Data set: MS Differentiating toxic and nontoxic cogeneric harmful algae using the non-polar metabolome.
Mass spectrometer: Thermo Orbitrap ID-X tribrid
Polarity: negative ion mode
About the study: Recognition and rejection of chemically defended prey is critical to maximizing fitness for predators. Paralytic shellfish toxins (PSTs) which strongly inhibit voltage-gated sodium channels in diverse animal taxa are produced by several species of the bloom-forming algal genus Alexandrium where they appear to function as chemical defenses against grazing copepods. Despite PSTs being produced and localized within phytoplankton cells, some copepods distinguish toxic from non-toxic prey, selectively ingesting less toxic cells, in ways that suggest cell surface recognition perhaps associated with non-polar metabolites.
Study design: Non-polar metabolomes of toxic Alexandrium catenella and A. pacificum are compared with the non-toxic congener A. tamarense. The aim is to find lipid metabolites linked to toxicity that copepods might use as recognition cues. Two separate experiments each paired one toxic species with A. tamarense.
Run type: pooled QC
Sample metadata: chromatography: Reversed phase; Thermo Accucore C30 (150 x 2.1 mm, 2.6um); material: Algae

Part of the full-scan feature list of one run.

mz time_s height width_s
568.502 186 2.1e5 4
702.472 186 1.9e5 4
159.975 186 1.6e5 3
715.479 186 1.4e5 19
502.355 186 1.2e5 3
648.484 186 1.2e5 4
367.241 186 1.1e5 2
951.550 186 1.1e5 2
861.514 186 1.1e5 6
1687.092 186 1.1e5 4
858.501 186 4.5e5 4
1543.057 186 4.2e5 3
863.200 186 4.0e5 5
283.265 186 2.9e5 4
791.511 186 2.7e5 8
725.438 186 1.9e5 3
308.998 186 1.2e5 14
323.013 186 1.2e5 22
669.404 187 5.5e5 4
669.452 187 2.9e5 6
855.595 187 2.7e5 3
896.517 187 2.3e5 4
795.506 187 1.5e5 3
796.505 187 1.4e5 4
1212.917 187 1.3e5 19
641.463 187 1.2e5 6
729.516 187 1.2e5 7
788.486 187 6.0e5 3
1673.099 187 5.9e5 3
740.458 187 3.3e5 4
776.486 187 1.4e5 3
685.444 187 1.2e5 3
878.518 187 1.1e5 4
696.542 188 2.5e5 6
158.975 189 7.0e5 6
574.414 189 2.3e5 3
763.389 189 1.9e5 2
481.463 189 1.9e5 8
729.472 189 1.8e5 6
1253.773 189 1.8e5 4
939.530 189 7.3e5 3
768.527 189 4.0e5 5
662.446 189 1.8e5 4
1031.596 189 1.2e5 4
615.463 190 5.9e5 3
1559.981 190 5.2e5 3
741.472 190 5.0e5 4
1055.595 190 3.1e5 3
703.456 190 2.3e5 7
591.499 190 1.3e5 8
741.495 190 6.7e5 4
766.547 190 5.8e5 4
663.448 190 4.2e5 7
397.369 190 3.7e5 4
673.468 190 3.5e5 10
641.478 190 3.3e5 3
651.557 190 3.2e5 5
686.477 190 3.1e5 3
549.490 190 3.1e5 4
692.421 190 2.7e5 3
680.511 190 2.4e5 4
409.311 190 2.2e5 3
563.504 190 2.2e5 8
693.567 190 2.2e5 4
595.494 190 1.8e5 4
231.932 190 1.7e5 4
717.495 190 1.6e5 3
619.530 190 1.6e5 18
607.567 190 1.6e5 8
1595.055 190 1.5e5 3
1265.983 190 1.4e5 3
1254.829 190 1.3e5 2
633.546 190 1.3e5 3
635.562 190 1.3e5 7
1131.667 190 1.2e5 3
769.464 191 7.2e5 3
665.463 191 6.4e5 4
439.380 191 6.2e5 3
195.811 191 6.2e5 3
1527.943 191 5.8e5 3
479.448 191 5.1e5 4
831.455 191 4.8e5 3
453.395 191 4.8e5 3
479.411 191 3.2e5 6
493.427 191 3.0e5 3
637.541 191 2.8e5 5
879.503 191 2.6e5 3
411.384 191 2.5e5 3
299.099 191 2.4e5 4
955.564 191 2.4e5 3
950.529 191 2.3e5 3
170.833 191 2.2e5 2
728.459 191 2.2e5 4
551.469 191 2.1e5 3
677.572 191 2.1e5 3
650.500 191 2.0e5 6
621.546 191 2.0e5 4
595.412 191 1.9e5 6
423.385 191 1.9e5 4
888.535 191 1.9e5 2
665.572 191 1.8e5 9
495.370 191 1.7e5 4
691.588 191 1.5e5 6
551.506 191 1.3e5 3
735.578 191 1.3e5 3
485.433 191 1.2e5 6
591.535 191 1.1e5 7
1535.981 191 5.1e5 2
839.564 191 4.9e5 6
711.505 191 3.4e5 5
481.427 191 2.4e5 3
887.531 191 1.9e5 3
656.466 191 1.9e5 2
511.438 191 1.2e5 19
1143.633 192 3.4e5 4
807.482 192 2.8e5 3
981.580 192 2.3e5 3
605.551 192 1.4e5 7
885.498 192 4.5e5 3
766.483 192 2.7e5 3
165.041 192 2.4e5 4
314.078 192 1.8e5 4
867.188 192 1.2e5 4
313.079 193 7.8e5 4
223.029 193 5.6e5 4
240.060 193 3.9e5 4
1689.108 193 3.1e5 3
765.480 193 3.1e5 3
1635.064 193 2.8e5 3
387.097 193 1.2e5 4
945.203 194 1.9e5 2
984.582 194 6.5e5 4
1915.198 194 3.1e5 3
856.556 194 1.7e5 5
772.558 194 1.5e5 4
906.567 195 4.4e5 4
459.327 195 1.7e5 4
818.496 195 5.3e5 3
788.486 195 2.8e5 4
828.548 195 1.5e5 4
731.558 195 1.3e5 4
644.474 196 2.2e5 5
753.471 196 1.8e5 3
856.567 196 1.2e5 4
791.488 197 3.0e5 7
743.511 197 2.3e5 8
756.530 197 2.2e5 3
756.542 197 2.0e5 6
806.535 198 6.4e5 5
1639.093 198 2.8e5 3
716.532 199 7.4e5 4
718.511 199 5.9e5 6
790.548 199 2.6e5 6
691.456 199 1.7e5 6
757.531 199 1.3e5 6
839.498 199 4.3e5 6
1422.993 199 3.4e5 4
650.500 199 1.7e5 6
760.558 199 1.7e5 5
884.551 200 6.9e5 7
922.561 200 4.8e5 4
651.426 200 2.0e5 3
831.537 200 1.5e5 5
549.433 200 1.1e5 3
789.495 201 5.3e5 4
695.434 201 3.9e5 4
853.580 201 3.2e5 4
985.519 201 2.0e5 4
779.487 201 1.9e5 5
649.480 201 1.9e5 6
634.505 201 1.9e5 3
1027.233 201 1.7e5 4
373.010 201 1.5e5 9
821.553 201 3.1e5 5
748.498 201 3.1e5 3
607.530 201 2.4e5 10
670.482 201 1.8e5 3
911.514 201 1.2e5 3
955.564 202 5.6e5 5
890.600 202 1.8e5 3
794.488 202 1.2e5 3
1001.514 202 2.1e5 4
625.422 202 1.8e5 4
259.002 202 1.3e5 9
643.479 203 3.5e5 5
819.538 203 3.3e5 4
843.582 203 2.2e5 5
817.511 203 2.0e5 6
1576.010 203 1.3e5 2
855.488 203 3.9e5 4
984.839 203 3.0e5 3
159.975 203 2.7e5 5
637.541 203 2.2e5 8
1095.633 203 2.1e5 4
626.425 203 1.3e5 3
609.510 203 1.2e5 4
691.479 204 5.3e5 8
981.580 204 4.7e5 5
581.515 204 4.2e5 8
621.546 204 3.4e5 8
1183.909 204 3.4e5 3
800.486 204 3.0e5 4
693.495 204 2.8e5 4
652.479 204 2.1e5 4
686.477 204 2.0e5 4
679.588 204 1.8e5 10
725.500 204 1.4e5 7
993.664 204 1.4e5 3
687.469 204 1.3e5 4
551.469 204 1.3e5 8
608.534 204 1.2e5 9
715.479 204 1.2e5 8
565.520 205 7.0e5 5
651.484 205 6.7e5 4
827.786 205 5.4e5 4
842.579 205 3.7e5 6
458.397 205 3.5e5 3
949.535 205 3.1e5 4
509.395 205 2.3e5 5
791.543 205 1.5e5 4
551.506 205 1.5e5 7
675.484 205 1.4e5 9
345.104 205 1.4e5 9
635.525 205 1.3e5 8
667.552 205 1.3e5 7
405.017 205 1.2e5 5
192.989 205 1.2e5 8
874.605 205 1.1e5 8
841.511 205 1.1e5 7
156.981 205 1.1e5 4
493.463 205 1.1e5 8
971.554 205 4.9e5 3
467.411 205 3.6e5 6
689.463 205 3.5e5 4
773.500 205 3.4e5 4
1010.855 205 3.3e5 3
437.400 205 2.2e5 4
793.511 205 2.1e5 4
693.604 205 1.7e5 6
1006.578 205 1.5e5 3
291.008 205 1.4e5 8
619.530 205 1.4e5 7
355.019 205 1.2e5 11
591.535 205 1.2e5 6
595.530 206 5.2e5 4
861.585 206 4.4e5 4
453.395 206 3.7e5 9
744.482 206 3.3e5 3
878.600 206 2.4e5 4
792.563 206 2.4e5 4
683.419 206 1.6e5 5
654.487 206 1.5e5 3
293.176 206 1.3e5 9
813.516 206 6.7e5 4
664.516 206 5.9e5 4
566.523 206 2.8e5 6
602.446 206 2.5e5 4
509.495 206 2.1e5 4
533.389 206 2.0e5 3
680.430 206 1.9e5 3
903.887 206 1.8e5 3
693.567 206 1.5e5 9
846.528 206 1.5e5 3
627.484 206 1.5e5 3
888.570 206 1.4e5 3
937.219 207 7.7e5 4
579.535 207 4.4e5 4
743.487 207 2.7e5 4
197.808 207 2.5e5 3
792.527 207 2.5e5 4
195.811 207 2.2e5 2
933.502 207 1.9e5 3
199.805 207 1.6e5 2
609.546 207 1.5e5 8
231.932 207 1.5e5 8
170.833 207 1.4e5 2
672.488 207 1.2e5 3
1161.892 207 1.2e5 6
610.549 207 1.1e5 4
868.595 207 2.7e5 4
869.542 207 2.7e5 3
697.450 207 1.4e5 4
577.520 208 5.1e5 7
628.461 208 3.6e5 8
493.427 208 2.9e5 12
1632.005 208 6.6e5 5
869.558 208 1.5e5 9
1614.028 208 1.2e5 4
1015.529 209 3.4e5 4
759.491 209 2.5e5 4
771.546 209 2.2e5 4
1602.059 209 1.4e5 4
748.514 209 1.3e5 5
649.577 209 1.2e5 10
760.481 209 1.2e5 3
809.490 209 1.1e5 5
1145.682 210 3.9e5 4
1553.956 210 1.9e5 5
889.616 210 1.4e5 4
1403.971 210 1.3e5 4
730.475 210 3.2e5 4
173.436 210 2.4e5 13
763.467 210 1.5e5 5
1555.962 210 1.3e5 5
1632.072 210 1.2e5 4
865.409 211 2.1e5 6
673.468 211 1.4e5 4
671.502 211 1.1e5 2
813.481 211 6.1e5 4
999.498 211 3.2e5 4
640.461 211 2.5e5 7
721.450 211 1.9e5 4
1600.044 211 1.5e5 4
225.008 211 1.5e5 4
661.577 211 1.4e5 5
1513.997 211 1.3e5 2
1537.049 211 1.3e5 3
1557.990 211 1.2e5 2
1366.976 212 4.8e5 3
849.585 212 2.8e5 6
1554.960 212 2.2e5 6
848.520 212 2.1e5 2
1386.980 212 1.7e5 2
195.811 212 1.5e5 2
891.530 212 1.3e5 5
763.501 212 1.1e5 4
957.580 212 7.7e5 4
705.471 212 3.6e5 4
877.580 212 2.0e5 4
1551.065 212 1.3e5 3
1625.101 213 4.5e5 3
839.532 213 1.9e5 5
620.489 213 1.6e5 6
869.542 213 4.2e5 4
933.539 213 2.0e5 4
625.422 213 1.5e5 3
794.542 213 1.4e5 3
734.483 213 1.3e5 3
791.543 214 2.6e5 5
1495.059 214 1.1e5 4
314.078 215 4.6e5 4
1634.192 215 3.6e5 3
1764.235 215 2.8e5 3
894.588 215 2.0e5 6
1504.151 215 1.3e5 3
1050.151 215 1.2e5 3
943.204 215 1.1e5 4
165.041 216 6.2e5 4
223.029 216 4.6e5 4
972.603 216 3.5e5 6
387.097 216 2.1e5 4
842.561 216 1.9e5 6
240.060 216 1.7e5 4
766.524 216 1.4e5 5
654.477 216 2.0e5 9
764.545 216 1.1e5 4
731.487 217 5.8e5 6
1019.222 217 2.3e5 4
1741.138 217 1.3e5 3
653.442 217 1.2e5 4
192.989 217 1.2e5 14
837.498 218 4.0e5 4
727.516 218 2.6e5 12
825.531 218 1.4e5 5
804.584 218 3.2e5 4
697.449 218 2.9e5 4
905.544 218 2.4e5 4
660.461 218 2.1e5 5
719.510 218 1.7e5 8
669.495 218 1.4e5 10
1149.735 218 1.4e5 6
701.500 219 5.1e5 11
800.589 219 3.6e5 4
971.554 219 2.8e5 4
806.542 219 1.9e5 5
759.482 219 1.7e5 4
691.479 219 1.5e5 6
949.507 219 1.4e5 5
659.445 219 1.4e5 5
789.529 219 1.2e5 3
883.489 219 1.2e5 3
505.011 219 1.1e5 15
999.498 220 3.8e5 4
633.429 220 3.6e5 6
1259.701 220 3.5e5 5
696.542 220 3.4e5 3
679.458 220 3.4e5 4
722.469 220 3.2e5 4
816.563 220 3.0e5 2
693.604 220 2.7e5 9
786.530 220 2.5e5 5
986.504 220 2.4e5 4
591.535 220 2.3e5 6
662.500 220 2.2e5 4
578.523 220 1.9e5 3
433.263 220 1.7e5 3
391.001 220 1.6e5 8
553.483 220 1.4e5 4
707.583 220 1.1e5 11
1017.577 220 7.2e5 3
